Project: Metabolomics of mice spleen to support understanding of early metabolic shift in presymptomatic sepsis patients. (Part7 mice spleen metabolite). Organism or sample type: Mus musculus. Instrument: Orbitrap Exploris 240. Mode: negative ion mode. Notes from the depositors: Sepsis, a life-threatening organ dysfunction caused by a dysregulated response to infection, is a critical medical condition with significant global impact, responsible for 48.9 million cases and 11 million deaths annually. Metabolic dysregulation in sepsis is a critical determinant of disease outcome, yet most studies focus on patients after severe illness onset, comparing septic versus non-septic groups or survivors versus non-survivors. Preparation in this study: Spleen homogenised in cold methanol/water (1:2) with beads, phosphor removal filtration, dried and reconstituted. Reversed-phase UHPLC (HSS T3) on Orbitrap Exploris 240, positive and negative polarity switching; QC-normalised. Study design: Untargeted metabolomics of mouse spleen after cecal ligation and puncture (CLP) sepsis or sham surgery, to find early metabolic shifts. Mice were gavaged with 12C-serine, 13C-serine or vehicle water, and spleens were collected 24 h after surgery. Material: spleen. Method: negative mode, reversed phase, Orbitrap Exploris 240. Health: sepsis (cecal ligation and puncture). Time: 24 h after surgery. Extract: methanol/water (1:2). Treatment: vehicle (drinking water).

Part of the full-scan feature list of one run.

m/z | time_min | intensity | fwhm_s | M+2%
133.907 | 8.52 | 1.6e5 | 59 | -
350.125 | 8.52 | 1.5e5 | 4 | -
240.872 | 8.52 | 1.3e5 | 54 | -
163.847 | 8.52 | 1.2e5 | 51 | -
223.901 | 8.52 | 1.2e5 | 16 | -
216.864 | 8.52 | 8.7e4 | 39 | -
401.123 | 8.52 | 8.7e4 | 3 | -
281.902 | 8.52 | 7.2e4 | 52 | -
517.968 | 8.52 | 6.6e4 | 3 | -
193.857 | 8.52 | 6.0e4 | 56 | -
479.066 | 8.52 | 5.9e4 | 3 | -
524.849 | 8.53 | 1.1e5 | 66 | -
297.827 | 8.53 | 6.6e4 | 74 | -
185.845 | 8.54 | 1.2e5 | 59 | -
676.797 | 8.54 | 7.1e4 | 32 | -
325.833 | 8.54 | 5.5e4 | 50 | -
235.858 | 8.54 | 5.4e4 | 59 | -
382.131 | 8.56 | 6.1e4 | 5 | -
170.910 | 8.56 | 5.9e4 | 53 | -
365.140 | 8.57 | 1.5e5 | 5 | -
443.083 | 8.57 | 6.4e4 | 5 | -
433.128 | 8.57 | 6.4e4 | 7 | -
724.703 | 8.57 | 5.5e4 | 38 | -
310.857 | 8.57 | 5.3e4 | 47 | -
243.890 | 8.58 | 1.9e5 | 68 | -
201.889 | 8.59 | 4.0e5 | 63 | -
238.875 | 8.59 | 3.6e5 | 57 | -
207.837 | 8.59 | 2.9e5 | 49 | -
236.929 | 8.59 | 1.3e5 | 72 | -
163.897 | 8.59 | 1.1e5 | 20 | -
122.894 | 8.59 | 9.8e4 | 50 | -
213.873 | 8.59 | 9.3e4 | 47 | -
233.861 | 8.59 | 8.9e4 | 53 | -
102.934 | 8.59 | 8.0e4 | 29 | -
302.912 | 8.59 | 6.2e4 | 28 | -
83.931 | 8.59 | 5.6e4 | 3 | -
174.926 | 8.59 | 5.5e4 | 46 | -
203.886 | 8.61 | 2.7e5 | 53 | -
142.914 | 8.61 | 2.7e5 | 62 | -
119.908 | 8.61 | 2.4e5 | 52 | -
157.899 | 8.61 | 2.2e5 | 62 | -
228.846 | 8.61 | 1.7e5 | 41 | -
186.904 | 8.61 | 1.5e5 | 9 | -
161.850 | 8.61 | 1.4e5 | 43 | -
123.878 | 8.61 | 1.2e5 | 45 | -
219.951 | 8.61 | 1.1e5 | 13 | -
121.905 | 8.61 | 6.6e4 | 26 | -
228.908 | 8.61 | 6.2e4 | 37 | -
210.884 | 8.62 | 6.7e4 | 50 | -
237.873 | 8.62 | 6.5e4 | 39 | -
478.777 | 8.62 | 5.6e4 | 80 | -
233.155 | 8.62 | 5.5e4 | 4 | -
248.904 | 8.64 | 3.0e5 | 63 | -
279.906 | 8.64 | 2.2e5 | 52 | -
123.902 | 8.64 | 2.0e5 | 68 | -
420.841 | 8.64 | 1.3e5 | 68 | -
521.774 | 8.64 | 1.1e5 | 82 | -
293.885 | 8.64 | 1.0e5 | 40 | -
222.950 | 8.64 | 8.4e4 | 36 | -
271.893 | 8.64 | 7.1e4 | 21 | -
229.874 | 8.65 | 9.6e4 | 74 | -
404.846 | 8.66 | 1.3e5 | 82 | -
234.924 | 8.67 | 4.8e5 | 62 | -
602.793 | 8.67 | 8.6e4 | 62 | -
488.828 | 8.67 | 8.2e4 | 39 | -
226.900 | 8.67 | 8.0e4 | 53 | -
592.837 | 8.67 | 7.4e4 | 59 | -
136.902 | 8.67 | 6.3e4 | 45 | -
226.892 | 8.68 | 1.8e5 | 53 | -
238.937 | 8.68 | 1.5e5 | 45 | -
150.876 | 8.68 | 1.4e5 | 53 | -
458.161 | 8.68 | 1.2e5 | 3 | -
312.837 | 8.68 | 6.6e4 | 11 | -
198.932 | 8.68 | 6.2e4 | 86 | -
197.902 | 8.68 | 6.1e4 | 44 | -
324.881 | 8.68 | 5.2e4 | 62 | -
313.239 | 8.69 | 2.5e5 | 3 | -
448.132 | 8.69 | 8.5e4 | 3 | -
216.883 | 8.69 | 7.1e4 | 40 | -
610.810 | 8.69 | 6.5e4 | 15 | -
362.941 | 8.69 | 5.5e4 | 70 | -
540.822 | 8.71 | 2.3e5 | 86 | -
349.836 | 8.71 | 1.7e5 | 60 | -
129.976 | 8.71 | 1.2e5 | 104 | -
378.918 | 8.71 | 1.1e5 | 62 | -
462.805 | 8.71 | 9.8e4 | 10 | -
245.887 | 8.71 | 8.1e4 | 66 | -
670.780 | 8.71 | 6.9e4 | 41 | -
223.901 | 8.73 | 1.0e5 | 4 | -
747.692 | 8.73 | 5.2e4 | 47 | -
114.918 | 8.74 | 1.0e5 | 57 | -
754.740 | 8.74 | 5.8e4 | 21 | -
129.867 | 8.75 | 1.6e5 | 58 | -
91.912 | 8.75 | 1.4e5 | 63 | -
223.902 | 8.75 | 8.7e4 | 3 | -
247.902 | 8.75 | 8.4e4 | 48 | -
241.914 | 8.76 | 8.1e4 | 7 | -
212.911 | 8.76 | 8.0e4 | 5 | -
511.793 | 8.77 | 6.7e4 | 69 | -
127.942 | 8.77 | 5.9e4 | 44 | -
83.931 | 8.77 | 5.9e4 | 7 | -
544.204 | 8.78 | 8.1e4 | 5 | -
614.187 | 8.78 | 5.9e4 | 5 | -
647.206 | 8.79 | 1.2e5 | 4 | -
390.906 | 8.79 | 1.1e5 | 7 | -
570.211 | 8.79 | 8.5e4 | 5 | -
248.922 | 8.79 | 8.5e4 | 4 | -
616.272 | 8.79 | 7.7e4 | 5 | -
101.981 | 8.79 | 6.5e4 | 21 | -
175.942 | 8.79 | 6.2e4 | 8 | -
633.226 | 8.79 | 6.0e4 | 5 | -
537.251 | 8.79 | 5.7e4 | 3 | -
470.288 | 8.80 | 4.8e5 | 3 | -
657.161 | 8.80 | 4.4e5 | 4 | 23
912.507 | 8.80 | 3.8e5 | 3 | 54
421.227 | 8.80 | 3.0e5 | 3 | -
923.543 | 8.80 | 2.9e5 | 3 | 30
541.264 | 8.80 | 2.7e5 | 5 | -
527.275 | 8.80 | 2.1e5 | 4 | -
403.953 | 8.80 | 2.0e5 | 7 | -
456.304 | 8.80 | 1.9e5 | 3 | -
539.172 | 8.80 | 1.8e5 | 3 | -
913.586 | 8.80 | 1.7e5 | 3 | -
501.202 | 8.80 | 1.6e5 | 3 | -
543.256 | 8.80 | 1.5e5 | 3 | -
761.198 | 8.80 | 1.5e5 | 5 | -
703.166 | 8.80 | 1.4e5 | 4 | 39
620.223 | 8.80 | 1.3e5 | 5 | -
110.976 | 8.80 | 1.3e5 | 5 | -
715.199 | 8.80 | 1.3e5 | 5 | -
203.082 | 8.80 | 1.2e5 | 5 | -
793.136 | 8.80 | 1.1e5 | 4 | -
598.240 | 8.80 | 1.1e5 | 3 | -
692.204 | 8.80 | 1.1e5 | 5 | -
157.931 | 8.80 | 1.0e5 | 7 | -
574.145 | 8.80 | 9.0e4 | 3 | -
561.232 | 8.80 | 8.3e4 | 3 | -
553.211 | 8.80 | 8.2e4 | 4 | -
572.147 | 8.80 | 8.0e4 | 3 | -
647.132 | 8.80 | 7.9e4 | 3 | -
574.225 | 8.80 | 7.5e4 | 3 | -
755.182 | 8.80 | 7.5e4 | 4 | -
530.205 | 8.80 | 7.4e4 | 3 | -
687.194 | 8.80 | 7.4e4 | 4 | -
669.161 | 8.80 | 7.1e4 | 3 | -
615.194 | 8.80 | 7.0e4 | 5 | -
353.200 | 8.80 | 6.7e4 | 3 | -
573.217 | 8.80 | 5.9e4 | 5 | -
555.196 | 8.80 | 5.8e4 | 3 | -
803.092 | 8.80 | 5.5e4 | 3 | -
131.944 | 8.80 | 5.4e4 | 32 | -
629.221 | 8.80 | 5.4e4 | 4 | -
579.218 | 8.82 | 3.3e5 | 3 | -
693.211 | 8.82 | 3.2e5 | 5 | 26
559.177 | 8.82 | 2.4e5 | 5 | 25
410.299 | 8.82 | 1.9e5 | 3 | -
725.148 | 8.82 | 1.9e5 | 5 | 35
624.216 | 8.82 | 1.8e5 | 5 | -
609.251 | 8.82 | 1.7e5 | 5 | -
496.284 | 8.82 | 1.5e5 | 3 | -
469.264 | 8.82 | 1.3e5 | 3 | -
494.228 | 8.82 | 1.3e5 | 3 | -
565.239 | 8.82 | 1.1e5 | 5 | -
677.238 | 8.82 | 1.1e5 | 5 | -
185.947 | 8.82 | 8.6e4 | 9 | -
569.307 | 8.82 | 8.0e4 | 3 | -
293.179 | 8.82 | 6.4e4 | 5 | -
141.936 | 8.82 | 6.0e4 | 21 | -
442.166 | 8.82 | 5.6e4 | 4 | -
509.235 | 8.82 | 5.4e4 | 3 | -
495.267 | 8.82 | 5.2e4 | 3 | -
102.949 | 8.83 | 4.0e5 | 285 | -
132.868 | 8.83 | 3.2e5 | 19 | -
615.268 | 8.83 | 2.3e5 | 5 | -
455.188 | 8.83 | 1.1e5 | 5 | -
611.155 | 8.83 | 9.3e4 | 5 | -
683.256 | 8.83 | 7.9e4 | 4 | -
839.141 | 8.83 | 5.4e4 | 3 | -
569.206 | 8.84 | 1.8e5 | 5 | -
300.920 | 8.84 | 1.0e5 | 7 | -
393.250 | 8.84 | 7.7e4 | 3 | -
436.132 | 8.85 | 1.6e5 | 3 | -
446.161 | 8.85 | 1.5e5 | 3 | -
255.929 | 8.85 | 1.5e5 | 7 | -
171.947 | 8.85 | 7.9e4 | 9 | -
445.149 | 8.85 | 7.1e4 | 3 | -
385.163 | 8.85 | 6.2e4 | 10 | -
377.162 | 8.86 | 1.0e5 | 3 | -
394.152 | 8.86 | 1.0e5 | 4 | -
223.901 | 8.89 | 9.5e4 | 5 | -
241.914 | 8.93 | 8.9e4 | 3 | -
201.867 | 8.93 | 5.2e4 | 5 | -
544.998 | 8.94 | 1.7e5 | 3 | -
530.024 | 8.94 | 1.1e5 | 3 | -
511.963 | 8.94 | 6.6e4 | 3 | -
600.007 | 8.94 | 6.5e4 | 3 | -
525.987 | 8.94 | 5.9e4 | 3 | -
174.951 | 8.94 | 5.2e4 | 14 | -
219.951 | 8.95 | 8.7e4 | 22 | -
379.156 | 8.96 | 2.8e5 | 7 | -
396.146 | 8.96 | 9.6e4 | 7 | -
457.099 | 8.96 | 8.3e4 | 6 | -
205.014 | 8.96 | 6.5e4 | 57 | -
447.144 | 8.97 | 1.0e5 | 7 | -
223.901 | 8.97 | 9.1e4 | 5 | -
525.087 | 8.97 | 8.4e4 | 7 | -
661.062 | 8.97 | 7.1e4 | 6 | -
515.131 | 8.97 | 5.4e4 | 6 | -
593.074 | 8.98 | 7.6e4 | 7 | -
219.951 | 8.99 | 9.6e4 | 11 | -
339.807 | 8.99 | 5.2e4 | 32 | -
223.901 | 9.00 | 9.2e4 | 8 | -
410.098 | 9.05 | 7.2e4 | 3 | -
408.101 | 9.06 | 2.2e5 | 4 | -
418.130 | 9.06 | 1.5e5 | 4 | -
398.072 | 9.06 | 1.1e5 | 4 | -
421.188 | 9.06 | 7.7e4 | 3 | -
400.069 | 9.06 | 7.6e4 | 5 | -
421.078 | 9.06 | 5.8e4 | 3 | -
438.178 | 9.07 | 6.0e4 | 3 | -
489.175 | 9.07 | 5.2e4 | 3 | -
495.116 | 9.08 | 2.6e5 | 4 | 36
459.139 | 9.08 | 2.3e5 | 4 | -
514.149 | 9.08 | 1.5e5 | 4 | -
482.138 | 9.08 | 1.5e5 | 5 | -
550.126 | 9.08 | 7.4e4 | 4 | -
476.104 | 9.08 | 6.2e4 | 3 | -
383.221 | 9.08 | 6.2e4 | 3 | -
508.086 | 9.08 | 6.1e4 | 3 | -
434.137 | 9.08 | 6.0e4 | 3 | -
417.208 | 9.08 | 5.8e4 | 4 | -
490.169 | 9.08 | 5.3e4 | 5 | -
444.166 | 9.08 | 5.3e4 | 3 | -
738.023 | 9.09 | 6.0e4 | 3 | -
223.901 | 9.10 | 9.9e4 | 6 | -
114.949 | 9.10 | 5.5e4 | 8 | -
102.934 | 9.11 | 8.0e4 | 7 | -
443.332 | 9.13 | 1.5e5 | 3 | -
532.220 | 9.13 | 1.2e5 | 3 | -
542.249 | 9.13 | 1.1e5 | 3 | -
349.903 | 9.13 | 5.2e4 | 203 | -
489.214 | 9.18 | 1.6e5 | 5 | -
557.202 | 9.18 | 1.3e5 | 3 | -
506.205 | 9.18 | 1.0e5 | 4 | -
567.157 | 9.18 | 6.7e4 | 3 | -
219.951 | 9.19 | 1.0e5 | 14 | -
480.103 | 9.25 | 1.0e5 | 4 | -
564.061 | 9.25 | 7.3e4 | 3 | -
470.074 | 9.25 | 6.9e4 | 4 | -
408.101 | 9.27 | 4.3e5 | 4 | 28
421.079 | 9.27 | 1.8e5 | 4 | -
709.990 | 9.27 | 1.7e5 | 4 | -
373.204 | 9.27 | 1.1e5 | 4 | -
699.962 | 9.27 | 1.0e5 | 3 | -
418.130 | 9.27 | 9.3e4 | 4 | -
520.162 | 9.27 | 8.0e4 | 5 | -
431.107 | 9.27 | 7.7e4 | 4 | -
510.133 | 9.27 | 7.7e4 | 5 | -
423.075 | 9.27 | 7.0e4 | 3 | -
402.065 | 9.27 | 6.4e4 | 3 | -
436.046 | 9.27 | 5.9e4 | 3 | -
486.117 | 9.27 | 5.3e4 | 3 | -
250.145 | 9.30 | 9.0e4 | 3 | -
371.291 | 9.32 | 7.6e4 | 3 | -
102.934 | 9.33 | 8.4e4 | 22 | -
485.279 | 9.35 | 4.6e5 | 4 | -
784.056 | 9.40 | 5.8e4 | 9 | -
505.173 | 9.41 | 1.7e5 | 8 | -
518.143 | 9.41 | 5.4e4 | 10 | -
429.154 | 9.41 | 5.3e4 | 3 | -
529.306 | 9.42 | 2.9e5 | 4 | -
554.169 | 9.42 | 8.3e4 | 7 | -
361.166 | 9.42 | 7.6e4 | 4 | -
378.157 | 9.42 | 6.4e4 | 3 | -
482.166 | 9.43 | 4.6e5 | 9 | 65
502.224 | 9.43 | 1.6e5 | 10 | -
794.085 | 9.43 | 1.1e5 | 9 | 28
564.197 | 9.43 | 8.0e4 | 12 | 40
560.183 | 9.43 | 5.7e4 | 7 | -
507.170 | 9.43 | 5.2e4 | 11 | -
492.195 | 9.44 | 3.7e5 | 10 | 34
539.102 | 9.44 | 9.0e4 | 5 | -
675.078 | 9.44 | 8.6e4 | 7 | -
515.202 | 9.44 | 8.4e4 | 11 | -
607.090 | 9.44 | 8.2e4 | 6 | -
393.172 | 9.45 | 3.0e5 | 7 | -
461.159 | 9.45 | 1.3e5 | 5 | -
471.115 | 9.45 | 1.3e5 | 7 | -
529.147 | 9.45 | 6.5e4 | 8 | -
457.298 | 9.45 | 6.3e4 | 10 | -
410.162 | 9.46 | 9.4e4 | 7 | -
219.951 | 9.47 | 9.8e4 | 10 | -
573.332 | 9.48 | 1.8e5 | 4 | -
617.358 | 9.54 | 1.2e5 | 4 | -
666.060 | 9.56 | 6.3e4 | 14 | -
661.384 | 9.58 | 8.5e4 | 3 | -
223.902 | 9.60 | 1.2e5 | 32 | -
102.934 | 9.60 | 7.7e4 | 14 | -
259.872 | 9.60 | 5.4e4 | 23 | -
285.853 | 9.60 | 5.3e4 | 30 | -
219.951 | 9.62 | 1.0e5 | 9 | -
610.810 | 9.63 | 5.3e4 | 64 | -
216.883 | 9.67 | 6.4e4 | 101 | -
219.951 | 9.68 | 1.0e5 | 14 | -
604.792 | 9.74 | 5.5e4 | 29 | -
175.962 | 9.82 | 6.8e4 | 8 | -
219.951 | 9.89 | 9.5e4 | 7 | -
119.908 | 9.94 | 3.0e5 | 72 | -
200.859 | 9.94 | 1.6e5 | 3 | -
83.931 | 9.94 | 7.8e4 | 4 | -
197.924 | 9.94 | 6.4e4 | 5 | -
136.892 | 9.94 | 5.3e4 | 7 | -
174.951 | 9.94 | 5.3e4 | 9 | -
259.872 | 9.94 | 5.2e4 | 12 | -
606.039 | 9.99 | 4.2e5 | 5 | 33
596.010 | 9.99 | 2.6e5 | 3 | 57
619.017 | 9.99 | 6.4e4 | 3 | -
223.901 | 10.01 | 1.2e5 | 20 | -
588.331 | 10.02 | 3.5e5 | 3 | -
407.187 | 10.03 | 1.3e5 | 7 | -
564.331 | 10.03 | 1.2e5 | 4 | -
328.099 | 10.04 | 3.2e5 | 4 | -
223.901 | 10.04 | 1.2e5 | 3 | -
219.951 | 10.04 | 1.1e5 | 32 | -
390.098 | 10.04 | 7.1e4 | 4 | -
341.076 | 10.05 | 8.6e4 | 3 | -
318.070 | 10.05 | 5.5e4 | 3 | -
123.902 | 10.10 | 2.2e5 | 78 | -
223.901 | 10.10 | 1.2e5 | 7 | -
462.878 | 10.15 | 8.6e4 | 123 | -
102.934 | 10.15 | 7.3e4 | 27 | -
747.692 | 10.17 | 5.2e4 | 23 | -
190.934 | 10.18 | 7.2e4 | 120 | -
201.867 | 10.18 | 5.2e4 | 32 | -
223.901 | 10.22 | 1.2e5 | 8 | -
381.232 | 10.25 | 4.0e5 | 5 | -
223.901 | 10.26 | 9.8e4 | 7 | -
191.932 | 10.28 | 5.6e4 | 83 | -
102.934 | 10.31 | 6.7e4 | 5 | -
673.742 | 10.33 | 5.1e4 | 20 | -
102.934 | 10.35 | 6.7e4 | 3 | -
349.867 | 10.36 | 5.5e4 | 22 | -
223.901 | 10.37 | 1.2e5 | 4 | -
201.867 | 10.43 | 5.5e4 | 24 | -
312.836 | 10.44 | 6.5e4 | 5 | -
425.258 | 10.46 | 2.8e5 | 4 | -
123.902 | 10.46 | 2.1e5 | 24 | -
316.801 | 10.47 | 5.4e4 | 144 | -
175.961 | 10.48 | 5.6e4 | 22 | -
469.284 | 10.58 | 1.5e5 | 5 | -
210.867 | 10.59 | 5.1e4 | 69 | -
219.951 | 10.64 | 1.3e5 | 14 | -
524.775 | 10.66 | 5.2e4 | 322 | -
191.932 | 10.68 | 5.2e4 | 29 | -
223.901 | 10.71 | 1.3e5 | 28 | -
219.951 | 10.72 | 1.1e5 | 7 | -
513.311 | 10.72 | 9.4e4 | 6 | -
102.934 | 10.72 | 8.9e4 | 53 | -
622.707 | 10.76 | 6.9e4 | 13 | -
321.211 | 10.80 | 8.3e4 | 5 | -
622.761 | 10.82 | 6.0e4 | 142 | -
557.337 | 10.83 | 6.1e4 | 5 | -
219.951 | 10.87 | 1.2e5 | 11 | -
175.962 | 10.87 | 6.6e4 | 9 | -
312.836 | 10.93 | 8.7e4 | 3 | -
174.926 | 10.94 | 5.5e4 | 38 | -
201.867 | 10.94 | 5.2e4 | 19 | -
219.845 | 11.05 | 5.6e4 | 126 | -
271.228 | 11.05 | 5.3e4 | 5 | -
669.749 | 11.05 | 5.1e4 | 49 | -
102.949 | 11.06 | 3.9e5 | 137 | -
223.902 | 11.10 | 1.3e5 | 34 | -
754.740 | 11.11 | 5.4e4 | 169 | -
285.853 | 11.18 | 5.2e4 | 57 | -
219.951 | 11.25 | 1.3e5 | 26 | -
200.859 | 11.26 | 1.2e5 | 4 | -
142.929 | 11.26 | 5.6e4 | 7 | -
165.894 | 11.27 | 5.2e4 | 7 | -
462.878 | 11.29 | 9.4e4 | 64 | -
175.962 | 11.29 | 6.4e4 | 16 | -
102.934 | 11.34 | 8.0e4 | 12 | -
219.951 | 11.35 | 1.3e5 | 11 | -
223.902 | 11.40 | 1.2e5 | 6 | -
223.901 | 11.45 | 1.2e5 | 12 | -
219.951 | 11.54 | 1.1e5 | 6 | -
201.867 | 11.60 | 5.4e4 | 5 | -
223.902 | 11.64 | 1.2e5 | 7 | -
212.921 | 11.65 | 5.7e4 | 7 | -
102.934 | 11.67 | 8.3e4 | 32 | -
219.951 | 11.72 | 1.2e5 | 15 | -
294.954 | 11.73 | 5.2e4 | 182 | -
680.058 | 11.74 | 1.2e5 | 5 | 49
670.029 | 11.74 | 7.8e4 | 5 | 76
223.902 | 11.76 | 1.2e5 | 18 | -
151.884 | 11.78 | 6.1e4 | 64 | -
219.951 | 11.89 | 1.1e5 | 7 | -
175.962 | 11.95 | 6.4e4 | 42 | -
223.901 | 12.05 | 1.2e5 | 9 | -
223.901 | 12.14 | 1.4e5 | 7 | -
219.951 | 12.24 | 1.2e5 | 39 | -
